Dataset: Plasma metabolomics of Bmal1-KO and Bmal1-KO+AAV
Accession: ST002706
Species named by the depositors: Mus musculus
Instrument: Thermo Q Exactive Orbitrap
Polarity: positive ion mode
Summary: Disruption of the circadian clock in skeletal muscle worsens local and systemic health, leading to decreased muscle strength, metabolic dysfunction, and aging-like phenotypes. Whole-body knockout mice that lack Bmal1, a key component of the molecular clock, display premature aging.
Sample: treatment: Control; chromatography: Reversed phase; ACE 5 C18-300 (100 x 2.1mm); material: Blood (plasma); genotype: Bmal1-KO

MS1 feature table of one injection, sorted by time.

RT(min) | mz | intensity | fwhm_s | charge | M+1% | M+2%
10.08 | 81.521 | 5.1e5 | 2 | - | - | -
10.08 | 175.169 | 1.8e5 | 3 | 1 | 12 | -
10.08 | 157.158 | 1.4e5 | 3 | - | - | -
10.09 | 231.076 | 1.3e5 | 3 | 1 | 15 | -
10.11 | 81.521 | 5.1e5 | 4 | - | - | -
10.13 | 200.200 | 1.4e5 | 3 | 1 | 14 | -
10.13 | 122.547 | 6.7e5 | 3 | - | - | -
10.14 | 293.076 | 2.4e5 | 3 | 1 | 16 | -
10.15 | 141.127 | 2.7e5 | 9 | 1 | 11 | -
10.16 | 183.101 | 3.5e5 | 3 | 1 | 11 | -
10.16 | 152.016 | 1.1e5 | 6 | - | - | -
10.16 | 347.220 | 2.3e5 | 2 | 1 | 23 | -
10.17 | 201.111 | 1.3e5 | 4 | - | - | -
10.17 | 143.064 | 3.3e5 | 2 | - | - | -
10.18 | 199.132 | 3.0e5 | 3 | - | - | -
10.18 | 327.190 | 3.0e5 | 3 | - | - | -
10.18 | 608.226 | 3.0e5 | 2 | - | - | -
10.18 | 140.036 | 2.1e5 | 3 | - | - | -
10.18 | 629.204 | 1.9e5 | 2 | 1 | 39 | -
10.18 | 162.054 | 5.7e5 | 3 | 1 | 11 | -
10.18 | 107.049 | 3.7e5 | 3 | - | - | -
10.18 | 223.049 | 2.4e5 | 3 | - | - | -
10.18 | 208.059 | 2.0e5 | 2 | - | - | -
10.18 | 216.159 | 1.2e5 | 8 | - | - | -
10.18 | 200.164 | 1.2e5 | 8 | - | - | -
10.19 | 162.031 | 1.1e6 | 3 | 2 | 14 | -
10.19 | 153.026 | 9.1e5 | 4 | 2 | 15 | -
10.19 | 248.052 | 6.6e5 | 2 | 1 | 12 | -
10.19 | 81.521 | 5.4e5 | 2 | - | - | -
10.19 | 585.240 | 4.4e5 | 2 | 1 | 36 | -
10.19 | 84.064 | 2.2e5 | 4 | - | - | -
10.19 | 563.258 | 1.8e5 | 2 | 1 | 28 | -
10.19 | 77.039 | 1.5e5 | 2 | - | - | -
10.19 | 882.332 | 1.2e5 | 2 | 1 | 52 | -
10.19 | 201.055 | 1.2e5 | 2 | - | - | -
10.19 | 165.550 | 1.2e5 | 3 | - | - | -
10.19 | 151.544 | 4.4e5 | 3 | 2 | 14 | -
10.19 | 152.560 | 3.9e5 | 3 | 2 | 23 | -
10.19 | 245.043 | 3.1e5 | 2 | 2 | 29 | -
10.19 | 164.069 | 2.6e5 | 3 | 2 | 31 | -
10.19 | 118.065 | 2.4e5 | 3 | - | - | -
10.19 | 212.164 | 1.9e5 | 2 | - | - | -
10.19 | 172.057 | 1.1e5 | 2 | - | - | -
10.19 | 607.222 | 8.6e5 | 2 | - | - | -
10.19 | 151.111 | 2.7e5 | 121 | - | - | -
10.19 | 252.156 | 1.4e5 | 3 | - | - | -
10.19 | 160.550 | 1.1e5 | 2 | - | - | -
10.20 | 310.200 | 4.3e5 | 2 | 1 | 19 | -
10.20 | 326.096 | 3.5e5 | 4 | 1 | 19 | -
10.20 | 230.174 | 2.0e5 | 2 | - | - | -
10.20 | 220.182 | 1.7e5 | 354 | - | - | -
10.20 | 79.018 | 2.4e5 | 15 | - | - | -
10.21 | 216.195 | 2.7e5 | 3 | 1 | 11 | -
10.22 | 247.070 | 1.9e5 | 3 | 1 | 13 | -
10.22 | 238.177 | 1.5e5 | 2 | - | - | -
10.22 | 155.106 | 7.3e5 | 5 | 1 | 10 | -
10.22 | 265.081 | 7.0e5 | 3 | 1 | 12 | -
10.22 | 221.091 | 5.0e5 | 3 | 1 | 13 | -
10.22 | 203.081 | 4.0e5 | 3 | 1 | 14 | -
10.22 | 209.114 | 3.0e5 | 2 | 1 | 10 | -
10.22 | 123.117 | 2.4e5 | 21 | 1 | 11 | -
10.22 | 213.148 | 1.3e5 | 4 | - | - | -
10.23 | 187.132 | 4.7e5 | 3 | 1 | 11 | -
10.23 | 157.122 | 5.9e5 | 5 | 1 | 9 | -
10.24 | 202.143 | 8.6e5 | 3 | 1 | 9 | -
10.24 | 156.138 | 2.2e5 | 3 | 1 | 9 | -
10.24 | 160.133 | 1.6e5 | 2 | - | - | -
10.24 | 213.112 | 1.4e5 | 3 | - | - | -
10.25 | 81.521 | 5.3e5 | 3 | - | - | -
10.27 | 81.521 | 5.4e5 | 2 | - | - | -
10.29 | 195.137 | 3.1e5 | 3 | 1 | 13 | -
10.29 | 135.117 | 1.8e5 | 4 | 1 | 11 | -
10.31 | 156.042 | 5.2e5 | 80 | 1 | 6 | -
10.32 | 82.538 | 7.8e5 | 83 | - | - | -
10.33 | 197.117 | 1.3e5 | 4 | - | - | -
10.39 | 191.164 | 3.6e5 | 3 | 1 | 10 | -
10.39 | 213.146 | 2.8e5 | 3 | 1 | 10 | -
10.41 | 81.521 | 5.5e5 | 2 | - | - | -
10.42 | 193.120 | 2.1e5 | 3 | - | - | -
10.42 | 171.138 | 9.9e5 | 4 | 1 | 10 | -
10.45 | 143.997 | 1.6e5 | 81 | - | - | -
10.47 | 81.521 | 5.3e5 | 5 | - | - | -
10.49 | 130.050 | 1.3e5 | 3 | - | - | -
10.52 | 70.013 | 1.5e5 | 84 | - | - | -
10.52 | 239.088 | 1.2e5 | 81 | - | - | -
10.53 | 288.216 | 2.4e5 | 3 | 1 | 17 | -
10.54 | 202.143 | 1.5e5 | 3 | - | - | -
10.55 | 151.035 | 2.9e5 | 206 | - | - | -
10.55 | 193.120 | 1.6e5 | 4 | - | - | -
10.56 | 122.547 | 8.3e5 | 2 | - | - | -
10.56 | 237.147 | 1.2e5 | 6 | 1 | 15 | -
10.56 | 114.558 | 1.2e5 | 1 | - | - | -
10.57 | 417.335 | 4.0e5 | 3 | 1 | 29 | 5
10.57 | 435.346 | 2.0e5 | 3 | 1 | 31 | -
10.58 | 310.200 | 3.0e5 | 3 | 1 | 18 | -
10.59 | 123.040 | 1.6e5 | 84 | - | - | -
10.61 | 217.143 | 3.7e5 | 3 | 1 | 11 | -
10.61 | 199.132 | 2.6e5 | 3 | 1 | 11 | -
10.61 | 135.101 | 1.8e5 | 327 | - | - | -
10.66 | 229.143 | 2.2e5 | 4 | 1 | 8 | -
10.66 | 123.080 | 3.5e5 | 5 | - | - | -
10.67 | 299.109 | 7.6e5 | 3 | 1 | 14 | 2
10.67 | 277.127 | 5.6e5 | 3 | 1 | 12 | -
10.67 | 203.091 | 2.1e5 | 3 | 1 | 11 | -
10.67 | 322.185 | 1.5e5 | 3 | 1 | 16 | -
10.67 | 167.143 | 1.4e5 | 6 | 1 | 13 | -
10.67 | 157.050 | 1.1e5 | 3 | - | - | -
10.67 | 213.148 | 5.1e5 | 3 | 1 | 13 | -
10.67 | 248.167 | 1.7e5 | 3 | 1 | 14 | -
10.67 | 253.141 | 1.4e5 | 5 | 1 | 14 | -
10.67 | 231.158 | 1.2e5 | 3 | - | - | -
10.69 | 81.521 | 5.1e5 | 2 | - | - | -
10.69 | 227.200 | 1.4e5 | 4 | 1 | 14 | -
10.69 | 267.192 | 1.2e5 | 3 | 1 | 13 | -
10.69 | 155.106 | 8.0e5 | 5 | 1 | 9 | -
10.72 | 81.521 | 6.0e5 | 5 | - | - | -
10.72 | 266.172 | 4.0e5 | 3 | 1 | 14 | -
10.73 | 130.065 | 9.7e5 | 3 | 1 | 10 | -
10.73 | 172.075 | 2.1e5 | 3 | - | - | -
10.74 | 189.078 | 1.3e5 | 3 | - | - | -
10.74 | 193.120 | 1.2e5 | 5 | - | - | -
10.74 | 345.205 | 1.3e5 | 3 | 1 | 22 | -
10.75 | 223.169 | 2.0e5 | 3 | 1 | 15 | -
10.77 | 373.273 | 1.1e5 | 3 | 1 | 28 | -
10.77 | 73.532 | 1.3e5 | 191 | - | - | -
10.79 | 81.521 | 5.8e5 | 1 | - | - | -
10.80 | 230.174 | 1.2e5 | 5 | 1 | 12 | -
10.81 | 227.163 | 2.7e5 | 3 | 1 | 13 | -
10.84 | 237.086 | 1.8e5 | 3 | 1 | 16 | -
10.87 | 167.070 | 7.2e5 | 3 | 1 | 9 | -
10.88 | 199.180 | 1.3e5 | 3 | - | - | -
10.89 | 81.521 | 5.1e5 | 3 | - | - | -
10.91 | 130.050 | 3.9e5 | 3 | 1 | 6 | -
10.92 | 201.148 | 4.6e5 | 3 | 1 | 11 | -
10.92 | 248.131 | 1.1e5 | 3 | - | - | -
10.92 | 223.130 | 1.1e5 | 4 | - | - | -
10.93 | 224.127 | 5.8e5 | 3 | 1 | 11 | -
10.95 | 211.096 | 3.7e5 | 3 | 1 | 11 | -
10.95 | 81.521 | 5.4e5 | 2 | - | - | -
10.97 | 268.224 | 1.5e5 | 3 | 1 | 17 | -
10.97 | 81.521 | 5.9e5 | 5 | - | - | -
10.97 | 109.065 | 1.5e5 | 5 | - | - | -
11.00 | 199.132 | 1.6e5 | 9 | 1 | 16 | -
11.00 | 202.216 | 2.9e5 | 3 | 1 | 12 | -
11.02 | 94.546 | 2.1e5 | 83 | - | - | -
11.04 | 201.148 | 1.9e5 | 3 | 1 | 11 | -
11.05 | 81.521 | 6.0e5 | 1 | - | - | -
11.05 | 209.116 | 1.1e5 | 4 | - | - | -
11.06 | 254.135 | 3.3e5 | 3 | 1 | 13 | -
11.07 | 86.097 | 4.7e5 | 3 | 1 | 6 | -
11.07 | 158.081 | 3.8e5 | 3 | 1 | 8 | -
11.07 | 135.560 | 2.6e5 | 3 | - | - | -
11.07 | 147.068 | 1.9e5 | 3 | - | - | -
11.07 | 112.076 | 6.1e5 | 3 | 1 | 7 | -
11.07 | 126.555 | 2.5e5 | 3 | - | - | -
11.07 | 276.117 | 2.0e5 | 3 | 1 | 14 | -
11.08 | 81.521 | 5.8e5 | 4 | - | - | -
11.09 | 169.158 | 1.1e5 | 4 | - | - | -
11.09 | 169.122 | 4.2e5 | 5 | 1 | 11 | -
11.11 | 261.109 | 1.7e5 | 4 | 1 | 15 | -
11.12 | 331.247 | 3.6e5 | 3 | 1 | 19 | -
11.12 | 295.226 | 3.0e5 | 3 | 1 | 18 | -
11.15 | 512.334 | 1.1e6 | 3 | 1 | 25 | 5
11.15 | 104.107 | 8.0e5 | 3 | 1 | 6 | -
11.15 | 231.158 | 4.9e5 | 3 | 1 | 11 | -
11.15 | 346.167 | 3.1e5 | 3 | 1 | 18 | -
11.15 | 167.143 | 1.7e5 | 5 | 1 | 12 | -
11.17 | 213.148 | 2.9e5 | 6 | 1 | 15 | -
11.18 | 235.130 | 1.2e5 | 4 | - | - | -
11.18 | 230.174 | 1.1e5 | 4 | - | - | -
11.20 | 81.521 | 5.3e5 | 1 | - | - | -
11.22 | 239.127 | 1.6e5 | 4 | - | - | -
11.22 | 261.109 | 3.5e5 | 3 | 1 | 15 | -
11.22 | 163.075 | 1.6e5 | 9 | - | - | -
11.24 | 331.247 | 6.0e5 | 3 | 1 | 21 | 3
11.24 | 295.226 | 1.6e5 | 3 | 1 | 18 | -
11.24 | 313.236 | 1.5e5 | 3 | - | - | -
11.24 | 353.229 | 1.4e5 | 3 | 1 | 22 | -
11.24 | 536.334 | 1.5e5 | 3 | 1 | 28 | -
11.25 | 155.143 | 2.3e5 | 11 | - | - | -
11.25 | 243.158 | 1.6e5 | 3 | 1 | 16 | -
11.25 | 181.158 | 1.6e5 | 3 | 1 | 13 | -
11.26 | 185.153 | 9.2e5 | 4 | 1 | 11 | -
11.26 | 327.140 | 1.7e5 | 4 | 1 | 18 | -
11.27 | 192.138 | 6.4e5 | 3 | 1 | 14 | -
11.27 | 207.135 | 2.6e5 | 3 | 1 | 10 | -
11.27 | 195.174 | 2.4e5 | 3 | 1 | 16 | -
11.27 | 177.163 | 1.7e5 | 3 | 1 | 14 | -
11.28 | 81.521 | 5.7e5 | 1 | - | - | -
11.29 | 231.137 | 1.7e5 | 3 | 1 | 12 | -
11.30 | 181.085 | 6.8e5 | 3 | 1 | 10 | -
11.30 | 274.183 | 2.2e5 | 3 | 1 | 16 | -
11.30 | 373.273 | 1.1e5 | 3 | 1 | 24 | -
11.31 | 253.081 | 2.4e5 | 3 | 1 | 12 | -
11.31 | 209.091 | 1.9e5 | 3 | 1 | 14 | -
11.34 | 95.044 | 2.4e5 | 170 | - | - | -
11.36 | 134.045 | 2.5e5 | 3 | - | - | -
11.36 | 167.012 | 6.3e5 | 83 | - | - | -
11.36 | 81.521 | 6.3e5 | 4 | - | - | -
11.37 | 203.200 | 2.7e5 | 3 | 1 | 12 | -
